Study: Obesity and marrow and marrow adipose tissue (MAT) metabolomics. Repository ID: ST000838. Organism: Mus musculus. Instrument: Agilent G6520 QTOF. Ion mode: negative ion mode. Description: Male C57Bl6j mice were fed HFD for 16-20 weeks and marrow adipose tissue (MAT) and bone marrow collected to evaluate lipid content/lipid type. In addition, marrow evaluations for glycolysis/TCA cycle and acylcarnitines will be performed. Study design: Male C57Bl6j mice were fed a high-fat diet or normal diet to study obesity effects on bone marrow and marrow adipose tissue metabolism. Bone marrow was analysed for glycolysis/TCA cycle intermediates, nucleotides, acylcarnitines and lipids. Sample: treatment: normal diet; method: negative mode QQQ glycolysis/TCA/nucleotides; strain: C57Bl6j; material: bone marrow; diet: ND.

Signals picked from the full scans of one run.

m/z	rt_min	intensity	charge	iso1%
488.796	19.27	1.1e3	-	-
96.970	19.29	5.0e3	-	-
336.888	19.29	4.4e3	-	-
454.830	19.29	2.3e3	-	-
394.848	19.29	2.2e3	-	-
368.836	19.29	2.1e3	-	-
312.886	19.29	1.9e3	-	-
374.848	19.29	1.9e3	-	-
281.250	19.29	1.8e3	1	19
154.935	19.29	1.8e3	-	-
332.884	19.29	1.2e3	-	-
556.789	19.29	1.2e3	-	-
554.814	19.29	1.1e3	-	-
291.031	19.29	1.1e3	-	-
279.237	19.29	1.1e3	-	-
428.858	19.31	2.3e3	-	-
372.842	19.31	1.8e3	-	-
472.822	19.31	1.6e3	-	-
588.749	19.31	1.3e3	-	-
158.927	19.31	1.3e3	-	-
496.795	19.31	1.1e3	-	-
846.390	19.36	1.1e3	-	-
168.991	19.37	1.0e3	-	-
845.890	19.42	1.1e3	1	45
59.015	19.44	3.2e3	-	-
119.036	19.44	1.1e3	-	-
579.990	19.55	2.4e3	-	-
346.060	19.55	1.6e3	-	-
191.019	19.55	1.3e3	-	-
497.986	19.57	3.9e3	-	-
261.075	19.57	2.6e3	-	-
275.090	19.57	2.3e3	-	-
595.964	19.57	2.2e3	-	-
247.058	19.57	1.4e3	-	-
519.993	19.57	1.3e3	-	-
501.989	19.57	1.1e3	-	-
747.094	19.59	2.3e3	-	-
763.069	19.59	1.9e3	1	24
440.031	19.60	1.9e3	1	28
400.008	19.60	1.6e3	-	-
748.063	19.62	3.3e3	1	30
384.034	19.62	2.2e3	-	-
1073.162	19.62	1.1e3	-	-
732.083	19.64	4.6e3	-	-
564.974	19.64	1.3e3	-	-
482.977	19.65	3.7e3	1	15
1058.151	19.65	2.6e3	1	40
502.997	19.65	2.5e3	-	-
303.086	19.65	1.9e3	1	29
284.271	19.65	1.2e3	-	-
407.004	19.67	4.4e3	-	-
504.985	19.67	4.3e3	1	22
370.028	19.67	1.5e3	1	36
853.008	19.67	1.4e3	-	-
427.003	19.67	1.2e3	-	-
837.031	19.67	1.1e3	-	-
486.978	19.67	1.0e3	-	-
135.033	19.69	2.2e3	-	-
1081.098	19.72	2.7e3	1	41
267.075	19.72	2.6e3	-	-
420.975	19.72	1.5e3	-	-
1103.078	19.72	1.4e3	-	-
637.118	19.74	4.0e3	1	27
1065.121	19.74	3.7e3	1	44
755.037	19.74	2.2e3	-	-
719.054	19.74	1.9e3	-	-
739.054	19.74	1.6e3	1	24
737.049	19.74	1.3e3	-	-
1067.095	19.74	1.2e3	-	-
386.999	19.74	1.1e3	-	-
173.016	19.74	1.0e3	-	-
427.007	19.75	1.1e3	-	-
405.001	19.79	4.0e3	1	13
129.040	19.79	1.3e3	-	-
771.291	19.80	1.7e3	-	-
442.957	19.80	1.2e3	-	-
59.015	19.82	1.9e3	-	-
422.089	19.82	1.1e3	-	-
1067.295	19.84	1.8e3	2	110
1067.548	19.85	2.4e3	2	72
1067.061	19.85	1.1e3	-	-
662.162	19.94	2.2e3	-	-
330.578	19.95	1.3e3	2	33
279.235	19.95	1.1e3	-	-
234.920	20.00	1.4e3	-	-
59.015	20.03	3.2e3	-	-
275.021	20.05	1.3e3	-	-
940.923	20.07	1.3e3	2	95
746.339	20.07	1.3e3	2	79
290.969	20.10	1.8e3	-	-
489.281	20.20	1.3e3	1	30
279.234	20.32	1.0e3	-	-
791.829	20.33	1.5e3	2	92
59.015	20.43	2.9e3	-	-
111.010	20.48	5.4e3	1	8
294.995	20.50	2.9e3	-	-
197.041	20.50	2.9e3	-	-
372.974	20.50	1.3e3	-	-
800.073	20.52	1.6e3	3	105
59.014	20.55	4.7e3	-	-
620.609	20.58	1.1e3	3	87
173.009	20.60	3.0e3	-	-
546.210	20.60	2.1e3	1	26
85.030	20.60	1.0e3	-	-
628.073	20.62	5.1e3	1	27
129.022	20.62	3.8e3	-	-
184.987	20.63	1.2e3	-	-
59.015	20.65	4.1e3	-	-
233.926	20.78	1.2e3	-	-
407.284	20.78	1.1e3	-	-
336.900	20.78	1.0e3	-	-
310.905	20.78	1.0e3	-	-
629.063	20.80	4.5e3	1	25
1035.523	20.80	3.8e3	-	-
1035.273	20.80	3.3e3	2	82
1036.024	20.80	2.1e3	-	-
828.014	20.80	1.5e3	-	-
828.417	20.80	1.4e3	-	-
828.218	20.80	1.2e3	-	-
574.241	20.80	1.1e3	-	-
674.067	20.81	2.4e3	1	25
690.040	20.81	1.7e3	-	-
325.539	20.83	4.1e3	2	25
313.531	20.86	1.3e3	-	-
1035.022	20.86	1.0e3	-	-
666.029	20.86	1.0e3	-	-
650.055	20.88	1.6e3	-	-
59.015	20.90	2.8e3	-	-
673.082	20.96	5.2e3	-	-
325.044	20.96	5.1e3	-	-
689.055	20.96	3.1e3	1	43
653.101	20.96	2.7e3	-	-
503.205	20.96	1.5e3	-	-
461.270	20.98	3.1e3	1	21
306.079	20.98	2.9e3	-	-
154.947	20.98	2.3e3	-	-
234.923	20.98	1.6e3	-	-
385.018	20.98	1.6e3	-	-
292.892	20.98	1.5e3	-	-
233.925	20.98	1.5e3	-	-
364.891	20.98	1.4e3	-	-
433.297	20.98	1.4e3	1	32
407.282	20.98	1.2e3	-	-
207.070	20.98	1.1e3	-	-
258.924	20.98	1.0e3	-	-
366.890	20.98	1.0e3	-	-
210.933	21.00	2.2e3	-	-
487.285	21.01	2.8e3	1	34
310.902	21.01	1.3e3	-	-
284.271	21.01	1.1e3	-	-
247.043	21.03	1.5e3	-	-
279.233	21.03	1.0e3	-	-
111.009	21.21	1.0e3	-	-
667.094	21.23	2.3e3	1	29
747.358	21.33	1.1e3	2	51
291.087	21.34	1.4e3	-	-
391.034	21.43	3.3e3	-	-
667.095	21.46	2.6e3	-	-
668.085	21.46	2.0e3	1	18
258.923	21.53	1.3e3	-	-
448.007	21.53	1.1e3	-	-
59.014	21.68	3.2e3	-	-
281.250	21.79	2.2e3	-	-
234.922	21.79	1.4e3	-	-
675.248	21.79	1.3e3	-	-
284.269	21.81	1.1e3	-	-
256.238	21.81	1.0e3	-	-
391.034	21.91	1.4e3	-	-
338.993	21.97	1.4e3	-	-
374.123	21.99	1.4e3	-	-
462.070	22.01	1.6e3	-	-
749.251	22.01	1.5e3	-	-
310.903	22.02	1.3e3	-	-
281.250	22.24	1.2e3	-	-
310.905	22.26	1.1e3	-	-
191.020	22.32	1.1e3	-	-
489.571	22.41	2.4e3	-	-
258.925	22.46	1.2e3	-	-
478.556	22.47	2.1e3	-	-
490.068	22.47	1.6e3	-	-
160.842	22.51	1.1e3	-	-
247.041	22.52	1.2e3	-	-
478.060	22.57	2.4e3	-	-
281.251	22.57	1.2e3	-	-
258.922	22.92	1.3e3	-	-
364.891	22.92	1.2e3	-	-
281.250	23.02	1.3e3	-	-
288.911	23.19	1.9e3	-	-
233.925	23.77	1.1e3	-	-
288.911	23.83	1.9e3	-	-
487.287	24.10	1.0e3	-	-
288.913	24.54	1.6e3	-	-
306.080	24.66	1.0e3	-	-
59.014	24.69	3.8e3	-	-
306.078	24.81	1.1e3	-	-
59.014	25.13	3.5e3	-	-
312.908	25.27	1.4e3	-	-
487.285	25.27	1.2e3	-	-
59.015	25.42	4.5e3	-	-
210.932	25.52	2.4e3	-	-
